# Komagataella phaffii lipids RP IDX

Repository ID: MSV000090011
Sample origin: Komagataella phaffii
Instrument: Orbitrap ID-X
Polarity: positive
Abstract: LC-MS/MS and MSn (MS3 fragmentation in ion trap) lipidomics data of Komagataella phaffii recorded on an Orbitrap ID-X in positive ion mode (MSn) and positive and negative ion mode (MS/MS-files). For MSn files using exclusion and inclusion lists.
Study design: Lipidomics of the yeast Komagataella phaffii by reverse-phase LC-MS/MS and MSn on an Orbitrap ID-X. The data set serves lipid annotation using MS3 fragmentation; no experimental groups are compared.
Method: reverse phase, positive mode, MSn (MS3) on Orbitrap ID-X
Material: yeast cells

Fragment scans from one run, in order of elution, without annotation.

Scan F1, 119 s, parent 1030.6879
133.097 760
176.940 374
291.277 618
311.146 314
335.732 336
622.734 412
690.949 490
779.718 918
1013.555 999
1021.605 407

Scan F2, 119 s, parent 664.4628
87.026 346
89.071 445
133.030 663
177.003 245
233.074 525
277.211 999
299.147 305
535.408 534
647.346 821
647.672 367

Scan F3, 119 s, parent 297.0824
95.012 100
134.968 106
152.900 105
232.955 106
251.285 140
256.741 90
278.831 96
279.344 192
280.977 999
283.036 86

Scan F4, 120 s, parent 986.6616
131.060 232
133.030 999
165.077 229
175.114 422
177.172 379
211.223 314
247.032 463
288.784 244
291.086 503
644.126 240

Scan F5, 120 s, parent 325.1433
179.045 999
205.109 233
207.110 747
209.071 34
223.170 86
251.036 220
265.255 57
289.212 47
307.042 57
308.146 38

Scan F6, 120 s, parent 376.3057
83.057 111
90.924 110
107.054 171
120.962 199
134.970 302
153.046 357
171.122 999
190.962 193
253.053 104
358.400 84

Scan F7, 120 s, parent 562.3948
132.996 436
169.131 103
174.965 95
177.964 123
189.041 115
344.922 155
433.256 105
447.272 125
545.401 999
546.037 114

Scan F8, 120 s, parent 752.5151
88.981 999
131.052 441
133.065 959
177.067 468
233.166 302
277.280 779
303.279 353
321.191 515
717.313 294
735.505 762

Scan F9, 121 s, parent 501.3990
86.110 449
87.086 137
89.060 999
95.048 195
121.120 94
125.032 309
133.093 563
145.094 126
163.130 536
244.992 96

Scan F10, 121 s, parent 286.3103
85.051 23
88.056 45
90.099 999
91.058 23
240.265 58
243.301 56

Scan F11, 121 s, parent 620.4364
88.984 314
121.078 95
133.044 598
177.049 148
233.116 184
237.051 93
277.206 551
321.191 175
491.346 160
603.445 999

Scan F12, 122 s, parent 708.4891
88.998 128
121.064 75
133.061 179
162.989 82
233.111 98
277.283 201
365.074 96
366.090 145
691.512 419
708.479 999

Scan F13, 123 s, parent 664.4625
88.998 749
133.161 730
147.019 152
165.033 235
177.022 430
233.015 122
276.969 337
277.334 396
535.639 165
647.442 999

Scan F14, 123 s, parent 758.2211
148.930 171
280.990 518
295.004 262
298.304 212
298.988 999
359.061 210
414.946 258
428.911 255
429.257 200
503.067 574

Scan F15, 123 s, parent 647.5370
87.019 286
89.029 999
90.006 123
121.015 280
133.057 455
147.084 185
163.016 89
165.036 199
233.203 332
277.223 204

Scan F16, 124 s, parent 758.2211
248.970 123
265.166 193
281.002 999
341.063 419
355.009 202
415.035 148
429.216 607
503.127 783
690.784 183
712.126 170

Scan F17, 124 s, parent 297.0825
139.173 125
152.908 183
195.131 313
213.230 192
225.052 146
233.261 151
237.774 117
264.967 186
279.217 321
281.014 999

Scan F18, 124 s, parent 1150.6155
291.298 745
385.065 999
386.030 474
403.054 454
429.134 994
472.920 503
561.291 228
610.949 242
895.646 212
1014.569 206

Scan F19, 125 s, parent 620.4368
88.983 638
133.091 810
146.964 173
165.084 220
177.040 192
233.178 175
277.144 611
321.203 267
491.326 197
603.424 999

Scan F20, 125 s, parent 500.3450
89.071 526
101.072 209
121.094 309
124.973 516
133.055 368
162.893 999
165.130 173
180.942 242
245.216 174
441.250 496

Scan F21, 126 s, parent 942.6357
133.091 982
163.062 134
175.111 391
177.054 409
247.079 390
291.292 630
309.189 204
327.177 149
680.730 157
925.614 999

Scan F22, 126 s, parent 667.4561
89.082 698
91.959 55
92.937 70
121.033 999
122.126 79
133.029 291
164.926 416
177.120 65
192.922 103

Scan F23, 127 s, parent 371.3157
90.997 37
101.084 205
111.056 355
129.043 733
147.015 999
147.913 40
171.035 59
187.082 101
259.224 53
355.070 60

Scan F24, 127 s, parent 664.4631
88.982 328
133.149 621
177.136 500
211.018 213
259.302 271
277.301 435
403.912 181
459.986 218
647.472 999
647.845 235

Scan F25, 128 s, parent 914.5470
119.044 68
121.051 109
132.960 87
193.017 156
194.004 92
237.020 999
237.825 85
247.108 158
280.989 182
291.265 253

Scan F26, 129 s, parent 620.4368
87.023 110
89.040 756
133.035 695
165.031 264
176.960 142
259.112 105
277.152 385
303.190 148
491.338 357
603.437 999

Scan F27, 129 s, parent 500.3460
93.041 136
121.073 337
125.079 693
133.075 181
162.963 999
166.057 400
175.168 131
181.023 273
183.982 171
441.280 834

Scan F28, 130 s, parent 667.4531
88.991 535
121.118 999
133.152 117
145.145 96
149.036 129
165.008 124
165.977 101

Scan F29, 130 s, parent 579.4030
121.084 999
122.122 45
131.130 32
133.097 138
164.959 121
177.030 29

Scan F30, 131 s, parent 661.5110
87.046 999
120.968 259
133.078 835
135.099 127
147.130 280
149.070 202
159.033 146
167.136 140
247.195 777
291.136 245

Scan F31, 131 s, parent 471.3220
89.026 999
121.099 868
133.152 435
147.073 245
149.057 76
165.086 415
177.119 95
209.165 63
233.142 566
277.210 284

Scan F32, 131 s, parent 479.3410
71.026 396
85.058 194
89.084 999
90.041 124
90.975 133
103.069 115
121.032 592
131.035 264
133.097 166
261.252 162

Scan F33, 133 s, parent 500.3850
71.013 103
86.032 999
121.024 103
124.946 194
162.946 581
165.972 98
338.099 154
363.672 73
384.024 70
441.234 618

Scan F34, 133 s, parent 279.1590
56.988 157
149.052 999
223.045 37
251.045 30

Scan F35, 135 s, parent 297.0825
91.040 23
167.073 49
265.040 35
267.116 81
279.198 51
281.084 999
281.867 23
282.952 135
283.336 43
283.947 28

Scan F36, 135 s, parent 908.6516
116.973 304
133.107 602
176.951 212
221.137 196
257.186 360
299.174 172
372.766 143
429.167 263
891.791 445
908.663 999

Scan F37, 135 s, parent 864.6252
117.141 74
133.118 443
177.062 125
453.055 54
514.704 80
627.534 57
728.899 49
846.506 62
847.672 345
864.630 999

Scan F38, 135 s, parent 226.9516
84.958 322
90.925 999
100.107 29
109.099 26
121.034 71
125.989 204
144.020 107
158.972 80
163.045 63
164.131 29

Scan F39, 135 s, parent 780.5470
87.084 130
121.122 100
132.991 443
175.176 159
177.128 194
261.327 99
305.075 161
395.019 119
763.542 144
780.547 999

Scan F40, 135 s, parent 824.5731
89.015 485
131.169 199
133.052 657
149.090 222
259.271 155
305.106 784
349.264 138
620.673 311
750.387 180
807.576 999

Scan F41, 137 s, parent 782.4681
89.001 65
132.957 69
193.069 351
237.081 999
247.162 67
281.054 102
291.018 84
368.996 105
747.411 86
765.546 90

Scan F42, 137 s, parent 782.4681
237.067 831
281.079 265
291.333 120
621.210 132
646.714 178
714.772 218
735.958 173
736.981 139
747.522 867
765.577 999

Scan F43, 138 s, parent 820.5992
89.103 999
117.147 97
133.086 570
161.089 50
177.103 416
221.116 69
257.194 136
443.943 49
803.319 64
803.689 386

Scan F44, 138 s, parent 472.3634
87.004 220
89.050 229
103.065 340
121.061 218
133.135 328
178.944 229
314.957 388
315.274 876
381.120 300
427.281 999

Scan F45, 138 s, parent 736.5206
89.040 760
131.015 123
133.019 563
167.040 128
177.125 324
209.020 130
255.272 114
305.245 714
349.276 106
719.585 999

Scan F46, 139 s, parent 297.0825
94.996 48
134.967 28
139.112 30
165.122 32
195.108 34
214.770 28
265.049 48
281.091 999
283.092 281
284.917 41

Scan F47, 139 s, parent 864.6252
117.155 142
131.172 96
133.088 999
161.016 72
177.041 292
257.115 191
301.180 170
309.051 110
507.795 85
847.613 494

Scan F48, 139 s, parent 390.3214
148.988 77
150.033 56
223.101 117
224.063 223
225.987 84
240.248 999
281.149 51
281.995 85
299.930 86
362.313 49

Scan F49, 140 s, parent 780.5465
87.031 155
89.018 650
121.080 191
130.985 195
132.989 999
177.145 406
261.171 497
305.295 973
349.400 144
763.539 991

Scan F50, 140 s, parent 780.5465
279.152 35
299.081 31
305.211 72
440.883 28
623.485 63
675.476 73
712.829 46
719.479 60
762.487 49
763.555 999

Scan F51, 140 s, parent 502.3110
81.075 181
86.053 999
89.073 50
124.875 148
133.032 94
136.981 52
163.171 145
298.824 48
368.837 60
443.162 398

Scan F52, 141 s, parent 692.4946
89.034 999
133.125 619
164.948 210
177.072 309
261.326 251
305.084 163
349.328 166
535.339 163
631.351 262
675.476 887

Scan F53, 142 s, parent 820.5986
89.029 999
117.008 95
133.010 601
177.071 384
220.981 165
257.037 278
311.038 93
397.235 143
635.398 286
803.600 931

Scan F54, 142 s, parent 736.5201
86.963 316
89.070 953
133.096 999
165.081 350
175.017 508
177.115 348
261.141 317
305.247 882
305.808 198
719.480 788

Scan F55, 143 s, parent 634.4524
88.996 464
133.154 674
165.080 91
177.125 206
247.197 265
291.266 449
335.276 175
491.320 125
617.487 764
634.456 999

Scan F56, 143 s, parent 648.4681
89.059 226
133.060 353
177.113 95
221.130 78
261.134 88
305.176 261
305.704 70
491.297 183
631.461 999
632.109 141

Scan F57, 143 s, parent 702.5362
85.041 222
89.039 528
133.023 693
177.206 168
221.139 144
223.131 83
227.040 272
354.954 101
535.355 84
685.575 999

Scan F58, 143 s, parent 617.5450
87.084 224
89.093 999
121.039 427
133.087 539
147.174 203
149.098 135
163.080 105
165.056 150
247.197 659
291.272 221

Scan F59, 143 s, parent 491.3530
86.989 68
89.070 356
91.003 42
92.998 101
94.016 92
119.028 52
121.050 999
121.950 70
133.009 41
164.887 37

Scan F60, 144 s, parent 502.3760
71.025 56
89.055 50
109.105 54
125.024 215
161.034 53
162.946 275
184.116 137
443.290 271
444.209 62
502.369 999

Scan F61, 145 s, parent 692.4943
86.950 232
89.086 472
131.123 175
133.161 451
147.038 190
165.109 175
176.975 332
261.260 266
305.210 589
675.568 999

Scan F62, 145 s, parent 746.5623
117.104 438
133.060 999
177.111 486
202.899 256
265.175 474
353.274 284
535.490 340
547.575 247
642.087 247
729.624 927

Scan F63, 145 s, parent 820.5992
116.982 249
133.088 999
177.031 292
221.175 177
364.009 195
551.506 149
616.944 185
620.981 138
706.983 134
803.694 332

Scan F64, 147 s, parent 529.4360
85.092 232
87.043 120
89.061 999
121.086 564
133.063 417
147.038 187
148.977 118
165.010 208
247.259 528
291.219 167

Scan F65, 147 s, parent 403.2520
76.962 35
89.033 331
93.070 194
119.110 28
121.093 999
133.108 109
135.103 30
146.976 29
149.031 32
165.146 139

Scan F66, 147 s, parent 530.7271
89.044 999
121.059 550
122.100 141
133.139 502
134.088 128
147.074 149
165.037 203
247.186 288
248.269 380
292.224 221

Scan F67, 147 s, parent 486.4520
71.094 398
85.118 244
89.102 999
121.126 830
122.074 110
133.122 387
147.043 153
149.085 119
165.066 253
247.249 333

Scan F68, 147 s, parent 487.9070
71.056 495
71.975 140
85.036 388
89.062 999
90.002 195
121.138 546
133.080 399
164.978 139
211.054 153
249.172 201

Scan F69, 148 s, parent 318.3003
59.954 289
74.000 22
82.967 16
95.060 19
252.288 13
264.155 43
282.096 21
300.312 153
301.061 12
318.305 999

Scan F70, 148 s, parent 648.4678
89.015 396
120.946 94
133.035 470
176.988 425
184.027 116
261.194 203
305.177 188
349.252 96
491.370 226
631.512 999

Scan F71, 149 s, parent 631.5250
85.036 296
87.088 337
89.016 999
121.026 316
133.061 564
149.093 145
163.110 127
165.100 157
261.263 599
305.200 239

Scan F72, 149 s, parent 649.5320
150.885 999
185.085 928
375.705 988

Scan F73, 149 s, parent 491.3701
88.984 565
121.011 999
122.031 112
135.018 76
147.171 93
164.904 178
380.968 77

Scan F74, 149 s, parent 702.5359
85.052 121
87.023 72
89.119 531
111.120 98
133.107 682
177.148 260
221.196 103
503.388 73
685.488 431
702.531 999

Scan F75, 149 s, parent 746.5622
85.020 228
86.989 115
89.042 646
133.116 593
177.020 273
221.259 138
309.156 105
315.266 211
729.635 488
746.558 999

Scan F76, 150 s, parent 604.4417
89.044 656
121.029 100
133.049 694
165.106 172
177.131 288
261.179 252
305.313 546
447.111 150
447.428 111
587.523 999

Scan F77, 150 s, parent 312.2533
83.020 53
89.069 71
102.996 25
121.153 195
133.065 39
162.946 28
165.160 85
183.082 999
222.879 26
267.019 25

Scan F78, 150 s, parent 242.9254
80.972 120
102.090 263
107.005 999
132.834 154
160.960 139
178.180 201
191.809 129
199.115 260
201.071 117
218.178 307

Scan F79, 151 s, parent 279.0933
121.021 43
148.966 999
166.999 165
178.161 110
194.979 195
201.013 56
219.132 314
223.102 285
233.069 63
251.064 243

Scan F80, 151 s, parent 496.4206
133.113 404
172.901 135
195.116 142
240.949 139
271.170 231
283.190 999
314.704 195
342.722 127
415.771 112
479.413 719

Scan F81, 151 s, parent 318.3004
59.937 639
106.072 110
245.074 101
252.271 170
258.136 187
270.245 126
271.942 123
282.268 999
300.183 893
301.107 281

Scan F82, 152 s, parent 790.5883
88.947 168
133.022 999
177.126 179
304.761 170
315.257 192
537.217 212
574.451 168
577.234 244
773.722 267

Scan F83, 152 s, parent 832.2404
266.965 183
280.947 355
299.086 71
355.078 999
429.089 91
503.174 152
695.784 83
764.593 87
796.687 94
815.517 136

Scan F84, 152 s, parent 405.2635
68.986 25
71.026 89
86.962 39
109.071 330
127.114 999
148.996 522
166.980 36
184.052 27
306.956 23
359.672 23

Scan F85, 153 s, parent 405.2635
127.123 999
149.009 140
279.088 619
306.959 151
336.813 398
345.065 112
358.788 118
361.366 137
386.748 229
387.212 162

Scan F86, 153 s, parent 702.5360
85.114 298
89.083 719
117.123 236
133.101 999
175.014 148
177.063 476
221.161 190
327.035 138
503.302 156
685.615 836

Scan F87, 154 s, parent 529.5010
85.094 428
89.042 999
121.046 911
133.128 693
135.179 342
147.032 410
149.028 275
165.010 260
247.212 801
291.349 398

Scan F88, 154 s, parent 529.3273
133.048 999
149.042 246
152.959 95
171.079 296
189.056 441
337.217 178
359.362 151
485.335 711
485.702 50
486.074 73

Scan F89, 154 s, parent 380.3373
85.080 23
89.067 316
133.008 176
151.123 37
177.090 45
195.106 999
363.241 61

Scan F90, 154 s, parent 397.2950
85.090 107
88.973 145
121.035 321
133.039 153
165.099 264
209.089 70
247.056 65
271.131 999
291.270 124
328.754 102

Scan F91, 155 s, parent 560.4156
121.126 87
133.122 286
177.036 106
209.094 90
261.192 114
288.931 141
305.194 134
403.107 213
403.493 81
543.417 999

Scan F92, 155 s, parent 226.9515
84.922 194
90.951 999
125.981 113
135.121 30
144.001 67
149.166 25
158.904 114
162.807 38
192.044 31
209.212 50

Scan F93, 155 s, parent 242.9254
107.072 999
112.881 442
113.952 662
142.014 751
154.876 344
156.936 396
159.931 716
161.130 490
178.021 827
201.009 646

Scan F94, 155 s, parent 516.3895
86.974 87
89.031 148
133.103 209
165.078 173
209.001 103
261.163 70
305.180 142
305.892 73
359.205 534
499.434 999

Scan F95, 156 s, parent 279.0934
56.983 414
80.989 230
149.035 999
164.831 224
195.169 190
201.207 197
219.112 320
223.077 894
250.939 624
260.919 169

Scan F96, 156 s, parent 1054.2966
149.090 464
221.167 416
239.154 300
281.056 442
295.048 248
298.954 447
355.113 999
358.963 251
415.032 702
429.300 429

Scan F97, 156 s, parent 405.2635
80.931 31
109.094 265
127.131 999
149.048 338
231.851 31
275.190 34
284.715 36
289.083 48
307.090 35
405.259 128

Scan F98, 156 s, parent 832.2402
221.028 184
238.990 131
281.115 337
284.839 246
299.143 223
345.091 112
355.092 999
358.717 217
414.816 128
429.146 149

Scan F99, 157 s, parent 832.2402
266.827 142
281.086 352
325.117 95
341.032 103
355.045 999
428.943 173
429.308 109
503.244 130
696.468 135
815.501 160

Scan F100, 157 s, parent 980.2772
221.034 343
225.269 156
299.145 350
355.033 220
359.047 402
414.923 160
415.234 254
429.172 999
430.704 180
503.040 207

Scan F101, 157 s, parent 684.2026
91.025 210
149.050 266
220.947 146
221.272 228
340.936 410
341.996 151
355.008 317
355.341 358
358.997 744
429.147 999

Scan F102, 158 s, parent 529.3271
133.161 999
149.089 173
153.005 102
169.052 52
171.085 264
189.114 386
337.187 140
351.314 44
485.375 562
485.834 31

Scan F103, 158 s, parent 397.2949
71.022 140
89.030 159
121.071 195
132.982 120
165.073 286
177.069 69
183.013 78
209.099 82
271.222 999
291.347 25

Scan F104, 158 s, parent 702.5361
89.061 781
133.099 999
176.989 335
227.052 166
294.945 135
315.393 122
498.729 134
503.185 321
641.265 159
685.535 402

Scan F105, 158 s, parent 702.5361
271.179 50
397.217 35
429.070 43
430.794 81
503.309 129
566.910 105
634.787 75
641.439 38
685.562 999
686.263 64

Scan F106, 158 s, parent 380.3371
88.998 254
107.117 26
133.044 216
151.024 40
177.098 90
195.146 999
363.239 35

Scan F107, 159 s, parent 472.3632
89.007 269
120.917 96
193.058 70
209.126 332
237.071 82
271.111 123
305.237 323
315.184 999
414.931 102
455.488 127

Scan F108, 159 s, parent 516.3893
89.021 94
133.149 177
165.080 85
208.952 66
305.234 184
359.206 392
499.389 999
499.909 70
500.361 83
516.387 398

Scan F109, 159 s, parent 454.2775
81.024 282
108.097 106
163.994 164
221.131 116
249.855 206
265.941 138
266.253 999
338.192 165
340.665 102
437.420 118

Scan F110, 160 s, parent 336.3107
71.088 32
81.003 33
89.068 362
90.954 51
113.041 27
133.056 120
151.079 999
158.915 25
289.716 29
319.294 34

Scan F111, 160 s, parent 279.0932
56.892 195
81.034 117
149.000 999
151.114 125
195.157 117
201.066 111
219.062 238
223.048 589
233.099 108
251.096 746

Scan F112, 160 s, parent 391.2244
71.052 249
148.927 999
166.948 170
194.899 274
248.916 139
255.021 593
287.131 190
307.023 160
322.898 137
388.782 191

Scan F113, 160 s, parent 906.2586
149.193 158
221.046 533
224.834 235
298.904 188
340.936 242
355.093 907
358.687 211
359.104 348
429.118 999
503.405 158

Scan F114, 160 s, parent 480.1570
149.029 148
167.068 73
223.099 999
225.092 65
281.085 340
297.046 490
299.045 554
354.997 387
371.163 257
429.070 87

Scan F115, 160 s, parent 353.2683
70.989 308
89.057 341
121.117 979
124.883 244
165.080 672
220.920 242
227.009 999
288.909 230
306.719 214
307.124 342

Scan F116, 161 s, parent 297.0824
80.921 32
91.020 42
123.104 22
213.164 22
214.033 52
232.946 29
264.887 69
279.274 35
281.049 999
283.056 121

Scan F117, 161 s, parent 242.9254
106.978 999
113.961 298
141.841 304
155.944 232
159.915 342
164.985 262
180.153 147
186.103 160
201.047 379
214.919 286

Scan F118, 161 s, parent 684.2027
221.153 106
224.926 108
258.776 74
299.240 82
341.098 191
355.009 505
358.797 205
359.102 156
429.068 999
488.980 76
